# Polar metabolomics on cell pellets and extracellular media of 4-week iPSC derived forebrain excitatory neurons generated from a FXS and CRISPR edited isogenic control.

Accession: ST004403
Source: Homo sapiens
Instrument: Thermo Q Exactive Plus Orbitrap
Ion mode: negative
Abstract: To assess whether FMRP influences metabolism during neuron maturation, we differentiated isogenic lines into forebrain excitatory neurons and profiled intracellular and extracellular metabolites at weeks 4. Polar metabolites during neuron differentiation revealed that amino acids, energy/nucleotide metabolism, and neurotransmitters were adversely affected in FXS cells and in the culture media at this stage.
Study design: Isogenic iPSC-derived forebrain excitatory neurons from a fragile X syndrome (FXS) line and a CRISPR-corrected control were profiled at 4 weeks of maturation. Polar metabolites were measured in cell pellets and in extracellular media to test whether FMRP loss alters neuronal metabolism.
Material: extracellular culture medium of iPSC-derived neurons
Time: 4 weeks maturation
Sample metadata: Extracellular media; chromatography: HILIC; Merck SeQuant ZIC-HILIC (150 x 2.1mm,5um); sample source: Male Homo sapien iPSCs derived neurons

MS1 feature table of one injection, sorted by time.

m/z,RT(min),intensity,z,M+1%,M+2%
273.111,15.37,2.2e5,-,-,-
224.094,15.37,2.2e5,-,-,-
202.062,15.37,2.2e5,-,-,-
285.111,15.37,2.1e5,-,-,-
233.068,15.37,2.1e5,-,-,-
197.083,15.37,2.1e5,-,-,-
256.084,15.37,2.1e5,-,-,-
227.105,15.37,2.1e5,-,-,-
215.068,15.37,2.1e5,-,-,-
201.041,15.37,2.1e5,-,-,-
106.044,15.37,2.0e5,-,-,-
223.074,15.37,2.0e5,-,-,-
259.095,15.37,2.0e5,-,-,-
235.084,15.37,2.0e5,-,-,-
252.100,15.37,2.0e5,-,-,-
245.079,15.37,1.9e5,-,-,-
222.078,15.37,1.9e5,-,-,-
260.115,15.37,1.9e5,-,-,-
242.068,15.37,1.9e5,-,-,-
294.111,15.37,1.9e5,-,-,-
268.096,15.37,1.9e5,-,-,-
233.104,15.37,1.8e5,-,-,-
283.095,15.37,1.8e5,-,-,-
282.111,15.37,1.8e5,-,-,-
257.079,15.37,1.8e5,-,-,-
206.057,15.37,1.7e5,-,-,-
248.079,15.37,1.6e5,-,-,-
239.069,15.37,1.6e5,-,-,-
269.080,15.37,1.6e5,-,-,-
96.044,15.37,1.6e5,-,-,-
262.095,15.37,1.6e5,-,-,-
181.051,15.37,1.6e5,-,-,-
250.095,15.37,1.5e5,-,-,-
265.085,15.37,1.5e5,-,-,-
238.085,15.37,1.5e5,-,-,-
251.105,15.37,1.5e5,-,-,-
254.105,15.37,1.5e5,-,-,-
138.019,15.37,1.5e5,-,-,-
165.030,15.37,1.4e5,-,-,-
156.041,15.37,1.4e5,-,-,-
152.082,15.37,1.4e5,-,-,-
292.096,15.37,1.4e5,-,-,-
156.031,15.37,1.4e5,-,-,-
247.084,15.37,1.4e5,-,-,-
297.111,15.37,1.4e5,-,-,-
261.111,15.37,1.4e5,-,-,-
238.073,15.37,1.4e5,-,-,-
274.095,15.37,1.4e5,-,-,-
279.100,15.37,1.4e5,-,-,-
223.083,15.37,1.4e5,-,-,-
256.095,15.37,1.3e5,-,-,-
248.115,15.37,1.3e5,-,-,-
227.094,15.37,1.3e5,-,-,-
199.098,15.37,1.3e5,-,-,-
246.063,15.37,1.3e5,-,-,-
140.965,15.37,1.3e5,-,-,-
287.127,15.37,1.3e5,-,-,-
264.101,15.37,1.3e5,-,-,-
260.079,15.37,1.3e5,-,-,-
280.096,15.37,1.3e5,-,-,-
243.089,15.37,1.3e5,-,-,-
252.089,15.37,1.3e5,-,-,-
270.100,15.37,1.2e5,-,-,-
281.116,15.37,1.2e5,-,-,-
234.063,15.37,1.2e5,-,-,-
270.111,15.37,1.2e5,-,-,-
266.116,15.37,1.2e5,-,-,-
312.122,15.37,1.2e5,-,-,-
73.016,15.37,1.1e5,-,-,-
298.106,15.37,1.1e5,-,-,-
245.068,15.37,1.1e5,-,-,-
284.127,15.37,1.1e5,-,-,-
310.106,15.37,1.1e5,-,-,-
226.110,15.37,1.1e5,-,-,-
249.089,15.37,1.1e5,-,-,-
286.106,15.37,1.1e5,-,-,-
244.120,15.37,1.1e5,-,-,-
236.079,15.37,1.1e5,-,-,-
275.090,15.37,1.1e5,-,-,-
272.116,15.37,1.1e5,-,-,-
289.106,15.37,1.1e5,-,-,-
296.127,15.37,1.1e5,-,-,-
249.100,15.37,1.1e5,-,-,-
226.084,15.37,1.0e5,-,-,-
278.116,15.37,1.0e5,-,-,-
224.058,15.37,1.0e5,-,-,-
245.104,15.37,1.0e5,-,-,-
245.116,15.37,1.0e5,-,-,-
240.100,15.37,1.0e5,-,-,-
301.106,15.37,1.0e5,-,-,-
241.074,15.37,1.0e5,-,-,-
179.093,15.37,9.9e4,-,-,-
225.078,15.37,9.9e4,-,-,-
299.126,15.37,9.6e4,-,-,-
228.053,15.37,9.6e4,-,-,-
311.127,15.37,9.4e4,-,-,-
284.090,15.37,9.4e4,-,-,-
156.942,15.42,1.0e5,-,-,-
173.957,15.44,1.3e5,-,-,-
406.903,15.44,1.3e5,1,24,-
250.948,15.47,1.0e5,-,-,-
94.003,15.49,5.3e5,-,-,-
104.024,15.49,2.0e5,-,-,-
115.014,15.49,1.6e5,-,-,-
79.029,15.49,1.5e5,-,-,-
314.886,15.49,8.7e4,-,-,-
119.035,15.52,1.3e5,-,-,-
128.071,15.52,8.8e4,-,-,-
115.075,15.54,6.8e5,-,-,-
117.020,15.54,4.0e5,-,-,-
106.048,15.54,1.0e5,-,-,-
216.052,15.54,1.0e5,-,-,-
201.041,15.54,9.7e4,-,-,-
197.057,15.54,9.4e4,-,-,-
121.059,15.54,8.6e4,-,-,-
206.057,15.54,8.5e4,-,-,-
158.126,15.59,1.0e5,-,-,-
133.013,15.61,1.0e5,-,-,-
228.089,15.64,2.7e5,-,-,-
229.084,15.64,2.1e5,-,-,-
220.084,15.64,1.8e5,-,-,-
230.068,15.64,1.7e5,-,-,-
242.105,15.64,1.5e5,-,-,-
223.073,15.64,1.3e5,-,-,-
224.094,15.64,1.0e5,-,-,-
227.105,15.64,1.0e5,-,-,-
264.101,15.64,8.5e4,-,-,-
104.024,15.66,2.2e5,-,-,-
115.014,15.66,1.9e5,-,-,-
126.030,15.66,1.8e5,-,-,-
168.041,15.66,1.5e5,-,-,-
97.003,15.66,1.4e5,-,-,-
115.075,15.71,6.3e5,-,-,-
174.954,15.71,9.7e4,-,-,-
114.018,15.85,3.8e5,-,-,-
100.984,15.85,3.2e5,-,-,-
117.019,15.85,3.1e5,-,-,-
104.024,15.85,2.5e5,-,-,-
84.019,15.85,1.9e5,-,-,-
94.040,15.85,1.5e5,-,-,-
119.035,15.85,9.8e4,-,-,-
262.908,15.88,8.6e4,-,-,-
134.046,15.95,3.9e5,-,-,-
117.019,15.95,3.1e5,-,-,-
114.018,15.95,2.8e5,-,-,-
147.030,15.95,2.7e5,-,-,-
228.089,15.95,2.6e5,1,6,-
203.057,15.95,2.2e5,-,-,-
225.089,15.95,1.7e5,1,6,-
226.073,15.95,1.5e5,1,6,-
255.100,15.95,1.5e5,-,-,-
220.084,15.95,1.1e5,-,-,-
79.029,15.95,1.1e5,-,-,-
231.089,15.95,1.0e5,-,-,-
239.105,15.95,1.0e5,1,5,-
259.095,15.95,1.0e5,-,-,-
84.027,15.95,9.9e4,-,-,-
223.074,15.95,9.5e4,-,-,-
227.068,15.95,9.4e4,-,-,-
257.116,15.95,9.3e4,-,-,-
112.003,15.95,8.7e4,-,-,-
93.008,16.10,7.6e5,-,-,-
187.062,16.10,7.2e5,-,-,-
147.067,16.10,7.0e5,-,-,-
189.078,16.10,6.9e5,-,-,-
133.040,16.10,6.3e5,-,-,-
173.046,16.10,6.2e5,-,-,-
146.035,16.10,6.0e5,-,-,-
186.078,16.10,5.9e5,-,-,-
149.046,16.10,5.6e5,-,-,-
164.046,16.10,4.8e5,-,-,-
216.089,16.10,4.2e5,-,-,-
201.078,16.10,4.1e5,-,-,-
214.073,16.10,4.1e5,-,-,-
184.062,16.10,3.4e5,-,-,-
205.073,16.10,3.2e5,-,-,-
158.046,16.10,3.2e5,-,-,-
174.066,16.10,3.2e5,-,-,-
135.030,16.10,2.9e5,-,-,-
203.057,16.10,2.8e5,-,-,-
199.062,16.10,2.7e5,-,-,-
210.078,16.10,2.6e5,-,-,-
156.056,16.10,2.5e5,-,-,-
183.067,16.10,2.4e5,-,-,-
149.035,16.10,2.4e5,-,-,-
203.093,16.10,2.3e5,-,-,-
200.094,16.10,2.1e5,-,-,-
172.051,16.10,2.1e5,-,-,-
217.073,16.10,2.1e5,-,-,-
142.040,16.10,2.1e5,-,-,-
190.062,16.10,2.0e5,-,-,-
212.094,16.10,2.0e5,-,-,-
213.089,16.10,1.9e5,-,-,-
162.078,16.10,1.9e5,-,-,-
211.073,16.10,1.8e5,-,-,-
155.035,16.10,1.7e5,-,-,-
255.100,16.10,1.7e5,-,-,-
162.030,16.10,1.7e5,-,-,-
160.062,16.10,1.7e5,-,-,-
176.082,16.10,1.6e5,-,-,-
151.061,16.10,1.6e5,-,-,-
180.077,16.10,1.6e5,-,-,-
246.930,16.10,1.6e5,-,-,-
213.078,16.10,1.6e5,-,-,-
115.029,16.10,1.5e5,-,-,-
237.089,16.10,1.3e5,-,-,-
242.068,16.10,1.0e5,-,-,-
135.038,16.10,9.8e4,-,-,-
182.056,16.10,9.7e4,-,-,-
119.024,16.12,7.7e5,-,-,-
160.051,16.12,7.2e5,-,-,-
202.073,16.12,6.0e5,-,-,-
172.062,16.12,5.4e5,-,-,-
144.056,16.12,5.4e5,-,-,-
116.024,16.12,5.0e5,-,-,-
178.061,16.12,4.4e5,-,-,-
191.057,16.12,3.7e5,-,-,-
120.019,16.12,3.5e5,-,-,-
147.030,16.12,3.5e5,-,-,-
188.057,16.12,3.4e5,-,-,-
176.046,16.12,3.4e5,-,-,-
117.019,16.12,3.3e5,-,-,-
228.089,16.12,3.2e5,-,-,-
158.035,16.12,3.2e5,-,-,-
89.013,16.12,3.1e5,-,-,-
159.030,16.12,2.6e5,-,-,-
200.057,16.12,2.5e5,-,-,-
225.089,16.12,2.3e5,-,-,-
232.084,16.12,2.3e5,-,-,-
226.073,16.12,2.2e5,-,-,-
176.057,16.12,2.1e5,-,-,-
185.046,16.12,2.1e5,-,-,-
241.084,16.12,2.0e5,1,4,-
169.051,16.12,2.0e5,-,-,-
244.084,16.12,1.9e5,-,-,-
143.035,16.12,1.9e5,-,-,-
230.068,16.12,1.9e5,-,-,-
243.100,16.12,1.8e5,-,-,-
229.084,16.12,1.8e5,-,-,-
230.105,16.12,1.7e5,-,-,-
240.089,16.12,1.6e5,-,-,-
144.019,16.12,1.6e5,-,-,-
242.105,16.12,1.5e5,-,-,-
253.085,16.12,1.4e5,-,-,-
220.084,16.12,1.4e5,-,-,-
246.100,16.12,1.4e5,-,-,-
256.084,16.12,1.1e5,-,-,-
224.094,16.12,1.1e5,-,-,-
167.045,16.12,1.1e5,-,-,-
271.095,16.12,1.1e5,-,-,-
267.100,16.12,1.1e5,1,8,-
136.014,16.12,1.1e5,-,-,-
227.068,16.12,1.0e5,-,-,-
282.111,16.12,1.0e5,-,-,-
229.073,16.12,1.0e5,-,-,-
227.105,16.12,1.0e5,-,-,-
148.062,16.12,9.9e4,-,-,-
221.068,16.12,9.8e4,-,-,-
234.100,16.12,9.3e4,-,-,-
257.116,16.12,9.3e4,-,-,-
285.111,16.12,9.2e4,-,-,-
239.069,16.12,9.2e4,-,-,-
251.105,16.12,8.9e4,-,-,-
231.100,16.12,8.9e4,-,-,-
283.095,16.12,8.7e4,-,-,-
294.111,16.12,8.7e4,-,-,-
100.984,16.14,4.4e5,-,-,-
286.923,16.24,1.0e5,-,-,-
244.906,16.26,1.3e5,-,-,-
230.068,16.29,1.5e5,-,-,-
178.933,16.29,9.0e4,-,-,-
272.884,16.31,2.7e5,-,-,-
192.911,16.31,1.5e5,-,-,-
195.905,16.34,4.4e5,-,-,-
196.903,16.34,1.1e5,-,-,-
123.019,16.39,7.6e5,-,-,-
173.046,16.39,7.5e5,-,-,-
202.073,16.39,7.3e5,-,-,-
116.024,16.39,7.2e5,-,-,-
172.062,16.39,7.2e5,-,-,-
138.066,16.39,7.0e5,-,-,-
166.061,16.39,6.9e5,-,-,-
177.077,16.39,6.9e5,-,-,-
139.050,16.39,6.7e5,-,-,-
113.034,16.39,6.4e5,-,-,-
150.030,16.39,6.3e5,-,-,-
140.045,16.39,6.2e5,-,-,-
96.008,16.39,6.2e5,-,-,-
138.030,16.39,6.2e5,-,-,-
117.019,16.39,6.1e5,-,-,-
191.057,16.39,5.7e5,-,-,-
120.019,16.39,5.7e5,-,-,-
178.061,16.39,5.6e5,-,-,-
114.018,16.39,5.4e5,-,-,-
201.078,16.39,5.2e5,-,-,-
188.057,16.39,4.9e5,-,-,-
216.089,16.39,4.9e5,-,-,-
135.030,16.39,4.9e5,-,-,-
190.073,16.39,4.9e5,-,-,-
158.046,16.39,4.8e5,-,-,-
146.071,16.39,4.8e5,-,-,-
135.055,16.39,4.7e5,-,-,-
147.030,16.39,4.7e5,-,-,-
198.078,16.39,4.6e5,-,-,-
214.073,16.39,4.6e5,-,-,-
151.050,16.39,4.5e5,-,-,-
173.082,16.39,4.5e5,-,-,-
176.046,16.39,4.2e5,-,-,-
108.055,16.39,4.2e5,-,-,-
132.019,16.39,4.2e5,-,-,-
98.035,16.39,4.2e5,-,-,-
205.073,16.39,4.1e5,-,-,-
174.066,16.39,4.1e5,-,-,-
193.072,16.39,4.1e5,-,-,-
135.019,16.39,4.1e5,-,-,-
137.046,16.39,4.0e5,-,-,-
127.050,16.39,3.9e5,-,-,-
184.062,16.39,3.9e5,-,-,-
134.071,16.39,3.8e5,-,-,-
228.089,16.39,3.8e5,-,-,-
151.061,16.39,3.7e5,-,-,-
159.030,16.39,3.6e5,-,-,-
200.057,16.39,3.5e5,-,-,-
203.057,16.39,3.3e5,-,-,-
100.003,16.39,3.3e5,-,-,-
210.078,16.39,3.2e5,-,-,-
177.041,16.39,3.2e5,-,-,-
160.062,16.39,3.1e5,-,-,-
149.035,16.39,3.1e5,-,-,-
135.066,16.39,3.0e5,-,-,-
141.029,16.39,2.9e5,-,-,-
165.077,16.39,2.9e5,-,-,-
158.035,16.39,2.9e5,-,-,-
185.046,16.39,2.9e5,-,-,-
164.082,16.39,2.9e5,-,-,-
162.030,16.39,2.8e5,-,-,-
176.057,16.39,2.8e5,-,-,-
174.078,16.39,2.7e5,-,-,-
189.041,16.39,2.7e5,-,-,-
190.061,16.39,2.7e5,-,-,-
153.030,16.39,2.7e5,-,-,-
89.013,16.39,2.7e5,-,-,-
225.089,16.39,2.7e5,-,-,-
126.030,16.39,2.6e5,-,-,-
133.059,16.39,2.6e5,-,-,-
142.040,16.39,2.6e5,-,-,-
196.062,16.39,2.6e5,-,-,-
203.093,16.39,2.6e5,-,-,-
165.041,16.39,2.5e5,-,-,-
161.082,16.39,2.5e5,-,-,-
200.094,16.39,2.5e5,-,-,-
162.078,16.39,2.5e5,-,-,-
199.073,16.39,2.4e5,-,-,-
212.094,16.39,2.4e5,-,-,-
241.084,16.39,2.4e5,-,-,-
191.093,16.39,2.4e5,-,-,-
79.029,16.39,2.4e5,-,-,-
156.056,16.39,2.4e5,-,-,-
217.073,16.39,2.4e5,-,-,-
232.084,16.39,2.4e5,-,-,-
199.062,16.39,2.3e5,-,-,-
213.089,16.39,2.3e5,-,-,-
226.073,16.39,2.3e5,-,-,-
155.045,16.39,2.3e5,-,-,-
123.030,16.39,2.3e5,-,-,-
207.088,16.39,2.3e5,-,-,-
180.077,16.39,2.1e5,-,-,-
219.088,16.39,2.1e5,-,-,-
218.068,16.39,2.1e5,-,-,-
174.041,16.39,2.1e5,-,-,-
143.035,16.39,2.0e5,-,-,-
126.019,16.39,2.0e5,-,-,-
192.077,16.39,2.0e5,-,-,-
170.046,16.39,2.0e5,-,-,-
229.084,16.39,1.9e5,-,-,-
94.040,16.39,1.9e5,-,-,-
167.057,16.39,1.9e5,-,-,-
230.104,16.39,1.9e5,-,-,-
243.100,16.39,1.9e5,-,-,-
255.100,16.39,1.9e5,-,-,-
155.035,16.39,1.9e5,-,-,-
221.068,16.39,1.9e5,-,-,-
194.056,16.39,1.8e5,-,-,-
211.073,16.39,1.8e5,-,-,-
158.071,16.39,1.8e5,-,-,-
213.078,16.39,1.8e5,-,-,-
139.014,16.39,1.8e5,-,-,-
119.035,16.39,1.7e5,-,-,-
167.045,16.39,1.7e5,-,-,-
115.029,16.39,1.7e5,-,-,-
220.084,16.39,1.7e5,-,-,-
230.068,16.39,1.7e5,-,-,-
186.041,16.39,1.6e5,-,-,-
206.068,16.39,1.5e5,-,-,-
244.084,16.39,1.5e5,-,-,-
156.041,16.39,1.5e5,-,-,-
174.030,16.39,1.5e5,-,-,-
215.093,16.39,1.4e5,-,-,-
186.067,16.39,1.4e5,-,-,-
239.105,16.39,1.3e5,-,-,-
